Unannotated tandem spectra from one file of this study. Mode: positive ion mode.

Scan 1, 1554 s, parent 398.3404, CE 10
57.070 (2), 71.086 (2), 184.073 (59),
185.077 (2), 262.253 (6), 264.269 (18),
265.272 (2), 398.341 (100)

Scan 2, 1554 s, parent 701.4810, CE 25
86.096 (1), 89.059 (1), 133.085 (1),
146.981 (1), 184.073 (17), 185.076 (1),
227.200 (1), 264.268 (1), 517.386 (1),
518.389 (1), 701.481 (100)

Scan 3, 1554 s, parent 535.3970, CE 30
219.135 (7), 321.240 (6), 339.250 (100),
340.254 (10), 535.397 (15)

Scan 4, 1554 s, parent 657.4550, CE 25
89.060 (1), 133.086 (1), 184.073 (3),
227.201 (1), 657.455 (100)

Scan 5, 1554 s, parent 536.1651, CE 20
87.043 (5), 89.059 (28), 121.064 (20),
133.085 (25), 149.044 (4), 165.090 (20),
167.055 (11), 177.111 (7), 209.117 (8),
223.063 (4), 239.094 (7), 281.050 (8),
297.082 (3), 299.061 (100), 300.062 (12),
339.250 (7), 359.028 (9), 415.036 (21),
416.037 (4), 503.107 (25), 504.108 (7),
519.138 (7)

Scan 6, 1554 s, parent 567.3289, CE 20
71.085 (1), 85.101 (1), 89.059 (3),
104.107 (5), 105.110 (1), 133.086 (4),
184.073 (3), 283.263 (1), 311.295 (1),
315.180 (4), 567.331 (100)

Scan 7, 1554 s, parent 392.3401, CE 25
57.070 (4), 71.085 (4), 149.023 (13),
150.027 (4), 184.073 (100), 185.077 (5),
250.253 (8), 262.253 (4), 264.268 (42),
265.272 (7), 294.316 (11)

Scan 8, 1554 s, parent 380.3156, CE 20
57.070 (1), 60.044 (4), 69.070 (1),
71.086 (1), 81.070 (2), 83.086 (1),
89.060 (1), 97.101 (1), 109.101 (1),
111.117 (1), 121.101 (1), 123.117 (1),
135.117 (1), 137.132 (1), 147.117 (1),
184.073 (6), 195.123 (2), 236.237 (1),
245.226 (2), 263.237 (4), 264.268 (1),
280.263 (2), 322.274 (3), 338.305 (5),
339.183 (1), 340.357 (1), 343.263 (1),
380.316 (100)

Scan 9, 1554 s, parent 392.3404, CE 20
57.070 (4), 71.086 (4), 149.023 (10),
150.027 (3), 184.073 (100), 185.077 (5),
250.253 (8), 264.268 (46), 265.272 (7),
354.373 (4)

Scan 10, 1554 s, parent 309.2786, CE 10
308.267 (1), 308.295 (1), 309.279 (100)

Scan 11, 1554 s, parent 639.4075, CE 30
639.407 (100)

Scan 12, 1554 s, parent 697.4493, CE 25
71.082 (1), 86.093 (1), 89.057 (2),
133.083 (2), 146.979 (5), 177.109 (1),
184.071 (10), 283.261 (4), 309.277 (2),
310.280 (1), 311.293 (3), 514.458 (1),
515.370 (1), 573.410 (1), 638.452 (2),
697.453 (100)

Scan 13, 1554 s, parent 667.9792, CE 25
57.033 (22), 59.049 (77), 71.086 (11),
73.065 (14), 81.031 (38), 87.044 (29),
89.060 (100), 99.081 (13), 115.075 (11),
117.091 (58), 121.065 (53), 131.070 (14),
133.086 (89), 157.103 (26), 165.091 (44),
175.133 (31), 177.112 (33), 184.074 (17),
186.124 (35), 209.117 (14), 233.175 (19),
283.264 (10), 291.217 (11), 389.251 (20),
447.293 (21), 505.334 (14), 543.400 (11),
563.377 (11)

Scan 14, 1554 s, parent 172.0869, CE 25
55.054 (1), 57.070 (3), 70.065 (1),
72.044 (1), 72.081 (1), 73.028 (2),
84.044 (2), 84.081 (1), 86.060 (1),
101.060 (1), 102.055 (1), 104.049 (1),
112.076 (1), 126.091 (3), 126.128 (2),
128.070 (1), 129.070 (1), 130.050 (1),
131.060 (1), 143.085 (1), 145.076 (1),
154.086 (1), 154.123 (1), 157.063 (1),
172.087 (100)

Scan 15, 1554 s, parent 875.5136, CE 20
86.096 (3), 89.059 (9), 133.086 (9),
177.112 (3), 184.073 (100), 185.076 (5),
283.263 (3), 311.294 (20), 312.297 (3),
875.510 (12)

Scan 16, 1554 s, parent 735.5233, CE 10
184.074 (21), 185.077 (1), 735.522 (100)

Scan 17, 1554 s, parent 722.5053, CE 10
87.044 (1), 89.060 (3), 131.070 (1),
133.086 (4), 146.982 (1), 175.096 (2),
177.111 (3), 184.073 (23), 185.077 (3),
221.138 (1), 265.164 (1), 283.174 (1),
291.231 (2), 309.279 (4), 335.257 (1),
359.258 (18), 360.260 (1), 364.261 (20),
365.263 (1), 482.267 (1), 581.492 (1),
705.479 (8), 706.477 (1), 722.499 (100)

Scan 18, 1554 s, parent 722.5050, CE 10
87.044 (2), 89.060 (5), 131.070 (2),
133.086 (8), 175.096 (2), 177.112 (5),
184.074 (12), 185.077 (1), 221.138 (2),
265.165 (2), 291.232 (4), 309.192 (1),
335.258 (3), 359.258 (22), 360.262 (3),
361.274 (2), 362.245 (3), 364.261 (23),
369.351 (4), 581.492 (1), 705.480 (10),
706.484 (2), 722.505 (100)

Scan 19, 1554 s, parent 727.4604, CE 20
184.073 (100), 337.274 (27), 338.277 (7),
339.290 (5), 390.277 (9), 727.460 (65)

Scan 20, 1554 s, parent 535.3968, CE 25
89.059 (12), 121.064 (14), 133.085 (9),
165.090 (8), 219.135 (4), 339.250 (100),
340.253 (11), 535.396 (34)

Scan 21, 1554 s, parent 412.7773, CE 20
184.073 (4), 319.194 (100), 320.198 (17),
337.205 (46), 338.208 (8), 341.236 (3),
360.221 (12), 412.777 (4)

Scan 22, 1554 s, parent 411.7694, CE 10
271.154 (1), 319.194 (4), 337.205 (2),
345.210 (35), 346.213 (6), 363.220 (2),
386.237 (2), 411.770 (100)

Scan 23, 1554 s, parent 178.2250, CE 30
55.934 (51), 55.945 (13), 68.049 (14),
68.942 (13), 81.070 (16), 91.054 (12),
92.966 (12), 93.070 (16), 95.060 (44),
95.085 (20), 96.937 (19), 105.070 (12),
107.085 (12), 109.969 (34), 110.977 (16),
111.968 (17), 114.948 (20), 114.971 (80),
119.085 (46), 121.101 (12), 127.980 (100),
132.959 (84), 137.082 (63), 137.987 (14),
145.990 (72), 150.996 (23), 155.975 (45),
169.006 (11)

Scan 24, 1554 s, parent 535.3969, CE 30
89.059 (11), 121.064 (15), 133.085 (5),
165.090 (5), 219.135 (5), 339.250 (100),
340.254 (11), 535.396 (11)

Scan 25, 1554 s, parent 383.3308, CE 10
184.073 (1), 271.154 (1), 343.195 (3),
359.911 (1), 360.029 (4), 361.026 (2),
383.331 (100)

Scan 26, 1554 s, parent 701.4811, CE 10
184.073 (3), 701.481 (100)

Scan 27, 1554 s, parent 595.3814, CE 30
595.381 (100)

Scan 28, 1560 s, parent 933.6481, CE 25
86.094 (2), 87.042 (8), 89.058 (4),
104.105 (1), 133.084 (4), 146.980 (1),
177.110 (1), 184.072 (5), 227.199 (6),
228.202 (6), 229.205 (3), 230.207 (1),
283.016 (1), 283.262 (14), 284.265 (1),
286.987 (1), 305.979 (6), 306.981 (1),
933.648 (100)

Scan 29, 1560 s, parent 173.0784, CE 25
57.070 (4), 60.044 (3), 69.045 (6),
72.081 (1), 86.096 (6), 90.903 (15),
90.977 (4), 100.024 (1), 108.914 (3),
117.070 (4), 126.091 (1), 130.039 (1),
131.085 (7), 131.930 (11), 132.081 (2),
133.064 (1), 145.101 (5), 148.977 (9),
149.940 (31), 150.975 (7), 167.951 (4),
169.035 (2), 173.078 (100)

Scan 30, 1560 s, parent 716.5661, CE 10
184.071 (2), 503.304 (2), 573.399 (4),
574.402 (1), 575.502 (4), 576.507 (1),
699.539 (7), 700.543 (1), 716.565 (100)

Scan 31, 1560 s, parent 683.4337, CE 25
184.072 (1), 264.268 (1), 683.434 (100)

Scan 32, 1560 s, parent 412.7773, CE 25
86.097 (9), 184.073 (5), 319.194 (100),
320.198 (17), 337.205 (51), 338.208 (8),
341.236 (5), 360.221 (13)

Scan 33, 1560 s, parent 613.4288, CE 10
612.545 (1), 612.608 (3), 613.429 (100),
613.606 (1)

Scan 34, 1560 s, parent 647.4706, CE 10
184.074 (1), 647.466 (100)

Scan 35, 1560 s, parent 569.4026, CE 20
89.060 (1), 133.086 (1), 184.073 (2),
227.201 (1), 371.227 (1), 569.402 (100)

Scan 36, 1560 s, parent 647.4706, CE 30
89.060 (2), 133.086 (1), 184.074 (15),
185.077 (1), 262.253 (1), 264.268 (3),
278.284 (1), 647.470 (100)

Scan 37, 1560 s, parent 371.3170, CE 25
86.096 (4), 184.073 (100), 185.077 (4),
236.237 (36), 237.241 (5), 264.268 (24),
265.272 (4), 311.294 (23), 312.298 (7)

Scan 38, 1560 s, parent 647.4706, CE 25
71.086 (1), 89.060 (2), 133.086 (2),
184.074 (14), 185.077 (1), 262.253 (1),
264.269 (3), 278.284 (1), 647.470 (100)

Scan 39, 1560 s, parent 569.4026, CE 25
89.060 (1), 133.086 (1), 184.073 (2),
227.201 (1), 569.402 (100)

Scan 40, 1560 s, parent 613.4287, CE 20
104.107 (1), 184.073 (1), 227.201 (1),
262.253 (1), 264.268 (4), 265.272 (1),
613.429 (100)

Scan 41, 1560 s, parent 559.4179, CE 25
89.060 (1), 95.086 (1), 133.086 (1),
184.073 (1), 559.418 (100)

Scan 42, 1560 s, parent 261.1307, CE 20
261.131 (100), 261.221 (2)

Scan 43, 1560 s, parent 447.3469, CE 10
71.086 (1), 89.060 (1), 133.086 (1),
165.091 (2), 177.112 (1), 184.073 (2),
209.117 (1), 411.326 (3), 426.319 (7),
426.820 (4), 427.326 (3), 429.336 (4),
429.372 (1), 447.347 (100)

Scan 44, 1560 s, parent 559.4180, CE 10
559.418 (100)

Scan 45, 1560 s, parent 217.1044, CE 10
80.948 (1), 153.937 (1), 176.953 (2),
217.105 (100)

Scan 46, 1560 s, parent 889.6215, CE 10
184.073 (14), 185.077 (1), 277.217 (1),
355.070 (1), 429.089 (1), 870.631 (1),
871.638 (1), 872.554 (1), 872.655 (1),
889.623 (100)

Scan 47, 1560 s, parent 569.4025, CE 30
89.060 (1), 133.086 (1), 184.073 (3),
227.201 (2), 569.403 (100)

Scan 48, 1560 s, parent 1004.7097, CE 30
57.070 (3), 171.138 (94), 172.141 (4),
184.073 (3), 227.201 (100), 228.204 (6)

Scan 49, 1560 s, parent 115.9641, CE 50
57.935 (35), 70.065 (100), 74.938 (31),
89.038 (9), 92.948 (32)

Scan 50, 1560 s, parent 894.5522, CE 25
57.069 (10), 71.085 (31), 72.080 (12),
85.101 (20), 86.096 (69), 87.044 (24),
89.059 (100), 90.063 (9), 104.107 (10),
131.070 (10), 133.086 (78), 134.089 (12),
177.112 (19), 184.073 (59), 216.981 (60),
268.025 (28), 283.263 (11), 284.267 (8),
286.036 (17), 291.231 (14), 311.294 (8),
341.305 (21), 506.360 (67), 526.329 (44),
610.282 (22), 627.534 (11), 848.550 (11),
894.551 (13)

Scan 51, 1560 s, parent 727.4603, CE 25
86.096 (5), 146.982 (3), 184.073 (100),
337.274 (26), 338.277 (6), 339.289 (6),
363.289 (4), 390.276 (7), 727.460 (68)

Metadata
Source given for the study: Homo sapiens
Dataset: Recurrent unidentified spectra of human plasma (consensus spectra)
